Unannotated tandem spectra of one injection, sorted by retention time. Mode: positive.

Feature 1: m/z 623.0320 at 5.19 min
289.9327,0.08;
331.9450,0.13;
351.9511,0.11;
393.9641,0.26;
413.9708,0.17;
415.9663,0.16;
455.9830,0.24;
457.9787,0.07;
475.9903,0.26;
477.9858,0.42;
540.0044,1.00;
541.0059,0.10;
558.0142,0.36;
623.0312,0.83

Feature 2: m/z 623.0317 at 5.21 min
289.9323,0.08;
331.9449,0.13;
351.9518,0.10;
393.9640,0.27;
413.9716,0.17;
415.9672,0.15;
455.9838,0.21;
457.9780,0.07;
475.9897,0.25;
477.9850,0.39;
540.0035,1.00;
541.0071,0.09;
558.0150,0.35;
623.0315,0.93

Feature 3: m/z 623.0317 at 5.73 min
289.9324,0.08;
331.9448,0.13;
351.9516,0.10;
393.9637,0.26;
413.9705,0.16;
415.9661,0.14;
455.9832,0.22;
457.9794,0.07;
475.9897,0.24;
477.9855,0.40;
540.0034,1.00;
541.0060,0.10;
558.0145,0.34;
623.0311,0.91

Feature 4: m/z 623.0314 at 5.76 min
289.9317,0.08;
331.9453,0.14;
351.9516,0.10;
393.9643,0.25;
413.9718,0.16;
415.9671,0.14;
455.9837,0.24;
457.9783,0.07;
475.9914,0.24;
477.9856,0.40;
540.0036,1.00;
541.0063,0.11;
558.0153,0.34;
623.0321,0.91

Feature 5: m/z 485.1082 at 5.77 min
357.0567,0.04;
485.1092,1.00

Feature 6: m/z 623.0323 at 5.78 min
289.9319,0.08;
331.9447,0.15;
351.9520,0.12;
393.9649,0.26;
413.9714,0.15;
415.9666,0.16;
455.9831,0.20;
457.9780,0.07;
475.9896,0.25;
477.9859,0.41;
540.0040,1.00;
541.0081,0.11;
558.0148,0.36;
623.0316,0.93

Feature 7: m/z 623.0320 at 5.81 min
289.9323,0.08;
331.9443,0.13;
351.9535,0.09;
393.9637,0.24;
413.9709,0.18;
415.9667,0.14;
455.9828,0.21;
457.9786,0.06;
475.9902,0.25;
477.9859,0.38;
540.0042,1.00;
541.0068,0.10;
558.0154,0.33;
623.0313,0.81

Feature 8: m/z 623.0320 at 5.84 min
289.9316,0.10;
331.9445,0.15;
351.9512,0.09;
393.9640,0.26;
413.9700,0.17;
415.9673,0.15;
455.9836,0.23;
457.9788,0.08;
475.9895,0.26;
477.9854,0.41;
540.0039,1.00;
541.0062,0.10;
558.0148,0.35;
623.0322,0.86

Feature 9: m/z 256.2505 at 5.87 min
88.0490,0.09;
102.0652,0.11;
116.0821,0.05;
130.9798,0.07;
256.2498,1.00

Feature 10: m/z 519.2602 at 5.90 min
307.0998,0.11;
517.3737,0.11;
519.2584,1.00

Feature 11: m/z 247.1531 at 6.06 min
103.0295,0.05;
107.0356,0.05;
120.0567,0.08;
124.0634,1.00;
125.0697,0.08;
148.0657,0.29;
154.0503,0.12;
165.0928,0.07;
189.0946,0.04

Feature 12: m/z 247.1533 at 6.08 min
70.0351,0.04;
83.0334,0.05;
98.0357,0.05;
103.0290,0.05;
107.0349,0.07;
120.0574,0.18;
124.0641,1.00;
125.0673,0.05;
148.0649,0.30;
149.0684,0.06;
153.0453,0.04;
154.0539,0.15;
165.0959,0.05

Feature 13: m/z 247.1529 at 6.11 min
83.0315,0.07;
107.0361,0.09;
120.0572,0.11;
124.0635,1.00;
125.0700,0.04;
148.0658,0.30;
154.0526,0.15;
165.0931,0.07;
172.0903,0.05

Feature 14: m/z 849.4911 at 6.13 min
299.2470,1.00;
300.2514,0.21;
301.1033,0.06;
551.5008,0.20;
552.5058,0.13

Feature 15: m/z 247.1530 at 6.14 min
98.0309,0.05;
103.0293,0.05;
120.0581,0.12;
124.0640,1.00;
125.0681,0.03;
148.0669,0.13;
154.0530,0.10;
165.0953,0.14;
189.0887,0.05

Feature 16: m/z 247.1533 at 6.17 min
83.0346,0.04;
98.0355,0.04;
107.0349,0.07;
120.0571,0.10;
124.0637,1.00;
125.0636,0.04;
148.0653,0.22;
154.0538,0.14;
165.0939,0.06

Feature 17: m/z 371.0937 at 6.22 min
73.0178,0.28;
149.0232,0.14;
167.0363,0.13;
266.9875,0.48;
267.9872,0.11;
268.9690,0.37;
270.9598,0.09;
283.0190,0.16;
284.9968,1.00;
285.9981,0.25;
286.9933,0.11;
299.0506,0.36;
303.0061,0.10;
368.4164,0.34

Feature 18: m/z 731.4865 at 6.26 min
194.9866,1.00;
537.4856,0.11;
539.4926,0.06;
559.4726,0.04;
560.4695,0.05;
731.4786,0.10

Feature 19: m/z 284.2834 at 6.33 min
69.0405,0.04;
83.0575,0.05;
88.0488,0.09;
97.0389,0.04;
102.0659,0.12;
153.1064,0.04;
186.1665,0.04;
284.2822,1.00

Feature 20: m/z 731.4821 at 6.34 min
184.0597,0.05;
194.9854,1.00;
371.1728,0.05;
537.4874,0.17;
731.4883,0.14

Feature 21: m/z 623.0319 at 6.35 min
289.9324,0.08;
331.9441,0.13;
351.9509,0.10;
393.9636,0.26;
413.9716,0.16;
415.9667,0.14;
455.9834,0.18;
457.9786,0.06;
475.9904,0.24;
477.9862,0.38;
540.0032,1.00;
541.0078,0.09;
558.0154,0.34;
623.0320,0.99

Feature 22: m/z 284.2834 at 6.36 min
83.0559,0.03;
88.0482,0.14;
116.0823,0.07;
135.0928,0.03;
149.1122,0.04;
284.2828,1.00

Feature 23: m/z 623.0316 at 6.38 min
289.9327,0.08;
331.9440,0.13;
351.9521,0.10;
393.9635,0.26;
413.9711,0.17;
415.9674,0.18;
455.9828,0.23;
457.9784,0.08;
475.9901,0.27;
477.9855,0.39;
540.0041,1.00;
541.0069,0.10;
558.0155,0.36;
623.0316,0.84

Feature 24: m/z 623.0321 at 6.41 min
269.9245,0.06;
289.9335,0.08;
331.9437,0.13;
351.9515,0.11;
393.9643,0.27;
413.9716,0.15;
415.9663,0.15;
455.9826,0.22;
475.9907,0.26;
477.9850,0.39;
540.0040,1.00;
541.0071,0.10;
558.0161,0.35;
623.0315,0.87

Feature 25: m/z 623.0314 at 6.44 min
289.9312,0.08;
331.9443,0.13;
351.9499,0.09;
393.9636,0.26;
413.9717,0.17;
415.9660,0.13;
455.9833,0.22;
457.9800,0.06;
475.9905,0.24;
477.9854,0.40;
540.0034,1.00;
541.0039,0.10;
558.0152,0.32;
623.0320,0.89

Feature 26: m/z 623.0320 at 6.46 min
289.9323,0.09;
331.9440,0.15;
351.9511,0.13;
393.9645,0.27;
413.9710,0.18;
415.9663,0.16;
455.9836,0.24;
457.9783,0.06;
475.9897,0.24;
477.9855,0.39;
540.0035,1.00;
541.0059,0.10;
558.0149,0.32;
623.0311,0.88

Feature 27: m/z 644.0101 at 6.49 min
255.2188,0.40;
256.2356,0.06;
283.2521,1.00;
284.2569,0.23;
311.2827,0.25;
313.2996,0.06;
547.4629,0.05;
640.5909,0.08;
641.5822,0.09;
644.0150,0.05

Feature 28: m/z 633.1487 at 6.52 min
184.8705,0.02;
299.0457,0.03;
356.0570,0.04;
357.0602,0.04;
630.4141,0.03;
631.4291,0.04;
631.4710,0.04;
633.1494,1.00

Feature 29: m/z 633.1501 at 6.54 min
223.0502,0.04;
225.0493,0.02;
227.0282,0.02;
286.9937,0.02;
299.0496,0.02;
300.0516,0.02;
301.0489,0.03;
355.0616,0.02;
356.0701,0.02;
357.0607,0.03;
358.0582,0.02;
631.4391,0.02;
631.5062,0.02;
633.1503,1.00

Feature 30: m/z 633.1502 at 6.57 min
223.0490,0.02;
224.0482,0.01;
225.0265,0.02;
285.0019,0.02;
286.9983,0.02;
299.0538,0.02;
300.0488,0.02;
301.0462,0.02;
355.0629,0.02;
356.0624,0.02;
357.0625,0.03;
358.0609,0.01;
359.0157,0.01;
633.1500,1.00

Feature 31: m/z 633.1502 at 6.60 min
223.0489,0.05;
225.0281,0.04;
299.0524,0.03;
300.0489,0.03;
301.0524,0.03;
329.2303,0.03;
355.0599,0.03;
356.0606,0.04;
357.0588,0.07;
358.0536,0.03;
360.0227,0.02;
361.0196,0.03;
631.5156,0.02;
633.1499,1.00

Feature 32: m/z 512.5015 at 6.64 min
181.0665,0.06;
184.8750,0.07;
193.0637,0.06;
209.0644,0.06;
228.2175,0.05;
256.2512,0.88;
257.2541,0.21;
267.1048,0.05;
274.2694,0.06;
283.2505,1.00;
284.2551,0.24;
509.2658,0.07;
510.2928,0.06;
512.4984,0.59

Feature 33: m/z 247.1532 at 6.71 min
83.0328,0.07;
107.0357,0.06;
120.0582,0.07;
124.0640,1.00;
125.0670,0.09;
148.0658,0.25;
154.0528,0.03;
165.0943,0.13;
189.0928,0.02

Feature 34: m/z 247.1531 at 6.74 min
107.0354,0.12;
120.0567,0.04;
124.0637,1.00;
125.0678,0.07;
148.0660,0.19;
149.0644,0.02;
154.0556,0.03;
165.0956,0.07;
189.0951,0.03

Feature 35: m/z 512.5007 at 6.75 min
95.0595,0.05;
163.1282,0.06;
181.0669,0.09;
228.2178,0.07;
256.2516,1.00;
257.2532,0.25;
274.2626,0.07;
283.2508,0.94;
284.2543,0.23;
510.3375,0.06;
510.8381,0.05;
512.4987,0.37

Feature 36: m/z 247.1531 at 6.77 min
83.0335,0.03;
98.0357,0.02;
107.0352,0.09;
120.0567,0.06;
124.0639,1.00;
125.0670,0.03;
148.0662,0.27;
149.0684,0.04;
154.0551,0.02;
165.0936,0.11;
172.0925,0.02;
189.0976,0.04

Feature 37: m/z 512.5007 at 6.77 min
132.9614,0.06;
184.8672,0.11;
237.0987,0.06;
256.2500,0.86;
257.2562,0.17;
274.2626,0.15;
283.2502,1.00;
284.2578,0.18;
509.2443,0.06;
510.3449,0.06;
512.5008,0.60

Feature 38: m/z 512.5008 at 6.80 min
88.0510,0.09;
90.9504,0.09;
184.8708,0.16;
209.0612,0.06;
223.0780,0.05;
251.1131,0.05;
256.2507,1.00;
257.2549,0.16;
283.2509,0.88;
284.2600,0.17;
311.2859,0.08;
509.2808,0.06;
510.2602,0.07;
512.5020,0.60

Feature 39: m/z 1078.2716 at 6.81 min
299.0504,0.05;
355.0620,0.26;
356.0601,0.09;
357.0588,0.05;
358.0589,0.04;
359.0169,0.05;
360.0243,0.06;
361.0215,0.08;
371.0935,0.11;
373.0874,0.05;
430.0851,0.05;
431.0827,0.06;
445.1122,0.05;
1078.2700,1.00

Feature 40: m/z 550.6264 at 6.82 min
95.0623,0.02;
109.0762,0.02;
123.0955,0.03;
137.0357,0.02;
181.0660,0.03;
184.8712,0.04;
279.0761,0.02;
298.3339,0.03;
299.3407,0.02;
493.9943,0.03;
547.3586,0.03;
550.6257,1.00

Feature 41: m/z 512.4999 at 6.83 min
88.0495,0.07;
102.0677,0.07;
111.0532,0.06;
184.8735,0.08;
228.2163,0.13;
251.0765,0.06;
256.2509,1.00;
257.2515,0.27;
267.1058,0.09;
274.2645,0.08;
283.2514,0.97;
284.2559,0.12;
311.2873,0.17;
512.5048,0.72

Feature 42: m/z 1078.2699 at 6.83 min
287.0029,0.06;
299.0476,0.07;
355.0609,0.10;
356.0637,0.14;
357.0594,0.14;
359.0231,0.05;
362.0227,0.05;
371.0926,0.06;
372.0931,0.06;
373.0903,0.05;
374.0948,0.05;
429.0860,0.05;
431.0817,0.05;
1078.2689,1.00

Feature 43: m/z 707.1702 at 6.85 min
123.0928,0.03;
184.8727,0.04;
311.2799,0.04;
361.0193,0.03;
439.2095,0.03;
495.2601,0.05;
537.4905,0.13;
538.4849,0.03;
551.3375,0.03;
663.4476,0.04;
704.5529,0.03;
705.3691,0.03;
705.4761,0.06;
707.1690,1.00

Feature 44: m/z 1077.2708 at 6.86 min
299.0504,0.15;
355.0617,0.25;
356.0623,0.17;
357.0591,0.15;
359.0228,0.12;
360.0177,0.10;
361.0175,0.11;
371.0923,0.18;
373.0828,0.08;
429.0838,0.13;
430.0862,0.12;
431.0868,0.10;
446.1176,0.06;
1077.2700,1.00

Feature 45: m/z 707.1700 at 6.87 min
223.0501,0.04;
299.0502,0.02;
300.0556,0.02;
356.0626,0.02;
357.0574,0.04;
359.0223,0.02;
360.0177,0.01;
361.0154,0.02;
495.2666,0.02;
496.2690,0.02;
537.4855,0.05;
705.3638,0.02;
705.5029,0.02;
707.1712,1.00

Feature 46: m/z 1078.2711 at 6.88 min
299.0583,0.07;
300.0450,0.07;
301.0493,0.06;
355.0658,0.26;
356.0631,0.11;
357.0562,0.14;
359.0190,0.10;
360.0219,0.07;
361.0135,0.08;
372.0947,0.07;
373.0881,0.05;
415.0338,0.05;
429.0788,0.06;
1078.2706,1.00

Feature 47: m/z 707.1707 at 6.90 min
223.0488,0.02;
225.0412,0.02;
285.0006,0.02;
299.0515,0.03;
300.0511,0.02;
355.0622,0.02;
356.0642,0.02;
357.0593,0.03;
359.0208,0.02;
360.0197,0.02;
361.0190,0.02;
537.4871,0.03;
705.3816,0.02;
707.1694,1.00

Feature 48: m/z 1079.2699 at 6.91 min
225.0280,0.03;
285.0002,0.03;
299.0500,0.04;
301.0476,0.03;
355.0604,0.05;
356.0609,0.10;
357.0605,0.07;
372.0923,0.03;
373.1027,0.03;
429.0808,0.03;
430.0838,0.03;
432.0844,0.03;
1077.2695,1.00;
1079.2692,0.89

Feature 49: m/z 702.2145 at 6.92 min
167.0355,0.12;
223.0482,0.48;
225.0267,0.17;
284.9955,0.44;
286.9983,0.11;
299.0527,0.61;
355.0608,1.00;
356.0623,0.26;
357.0599,0.21;
359.0214,0.58;
360.0204,0.11;
371.0925,0.22;
429.0814,0.28;
430.0832,0.15

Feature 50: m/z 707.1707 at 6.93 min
225.0414,0.01;
284.9964,0.01;
285.9976,0.01;
299.0530,0.01;
355.0602,0.02;
356.0583,0.01;
357.0594,0.04;
358.0598,0.01;
360.0217,0.01;
361.0231,0.03;
495.2632,0.01;
537.4871,0.02;
705.5232,0.01;
707.1700,1.00

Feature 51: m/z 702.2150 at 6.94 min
223.0479,0.37;
225.0266,0.20;
285.0010,0.21;
299.0522,0.32;
300.0465,0.24;
301.0507,0.14;
341.0080,0.15;
355.0626,1.00;
356.0651,0.36;
357.0602,0.18;
359.0247,0.51;
360.0226,0.23;
361.0195,0.16;
371.0896,0.14

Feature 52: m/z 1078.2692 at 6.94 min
281.0396,0.07;
299.0526,0.08;
301.0479,0.09;
355.0616,0.26;
356.0637,0.13;
357.0620,0.14;
358.0602,0.05;
359.0187,0.10;
360.0187,0.07;
371.0913,0.07;
373.0919,0.06;
430.0801,0.08;
431.0820,0.09;
1078.2705,1.00

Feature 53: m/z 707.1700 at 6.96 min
80.9199,0.05;
184.8709,0.06;
216.9081,0.05;
295.1642,0.05;
299.2454,0.04;
495.2611,0.09;
537.4828,0.14;
538.4947,0.05;
551.3274,0.16;
552.3281,0.06;
607.3809,0.09;
705.3777,0.07;
705.4587,0.07;
707.1718,1.00

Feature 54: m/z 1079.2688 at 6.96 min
284.9968,0.05;
299.0509,0.05;
300.0531,0.04;
301.0449,0.04;
355.0628,0.10;
356.0626,0.04;
357.0603,0.12;
359.0182,0.05;
361.0179,0.04;
371.0885,0.04;
373.0896,0.04;
429.0874,0.05;
1077.2683,1.00;
1079.2720,0.87

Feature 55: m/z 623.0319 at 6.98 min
289.9317,0.07;
331.9444,0.14;
351.9524,0.10;
393.9645,0.22;
413.9707,0.16;
415.9670,0.12;
455.9829,0.19;
457.9777,0.07;
475.9897,0.27;
477.9857,0.39;
540.0036,1.00;
541.0059,0.10;
558.0151,0.35;
623.0316,0.92

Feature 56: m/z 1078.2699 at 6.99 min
299.0481,0.09;
300.0552,0.08;
355.0597,0.37;
356.0612,0.26;
357.0627,0.22;
358.0579,0.10;
359.0201,0.16;
361.0235,0.07;
371.0909,0.09;
372.0933,0.09;
373.0917,0.08;
430.0804,0.08;
431.0824,0.10;
1078.2733,1.00

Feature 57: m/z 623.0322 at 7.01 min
289.9323,0.07;
331.9438,0.16;
351.9513,0.09;
393.9637,0.28;
413.9720,0.16;
415.9670,0.15;
455.9825,0.23;
457.9791,0.07;
475.9901,0.24;
477.9861,0.42;
540.0039,1.00;
541.0043,0.10;
558.0141,0.34;
623.0311,0.84

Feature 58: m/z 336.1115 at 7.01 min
125.0745,0.05;
193.0658,0.06;
308.0797,0.15;
309.0778,0.05;
336.1114,1.00

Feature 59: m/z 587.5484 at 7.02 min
184.8689,0.08;
296.0964,0.03;
519.2554,0.11;
520.2521,0.03;
558.0148,0.08;
585.4196,0.07;
587.5476,1.00

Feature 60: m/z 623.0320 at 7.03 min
269.9250,0.06;
289.9317,0.08;
331.9445,0.13;
351.9519,0.10;
393.9633,0.21;
413.9715,0.16;
415.9663,0.13;
455.9825,0.19;
475.9901,0.27;
477.9857,0.33;
540.0038,1.00;
541.0056,0.10;
558.0152,0.34;
623.0322,0.89

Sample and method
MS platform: impact HD
Study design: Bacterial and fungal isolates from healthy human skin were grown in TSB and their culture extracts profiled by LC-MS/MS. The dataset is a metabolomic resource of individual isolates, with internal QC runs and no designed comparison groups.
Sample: run type: pooled QC
Project: Human Skin Microbiome Isolates
MassIVE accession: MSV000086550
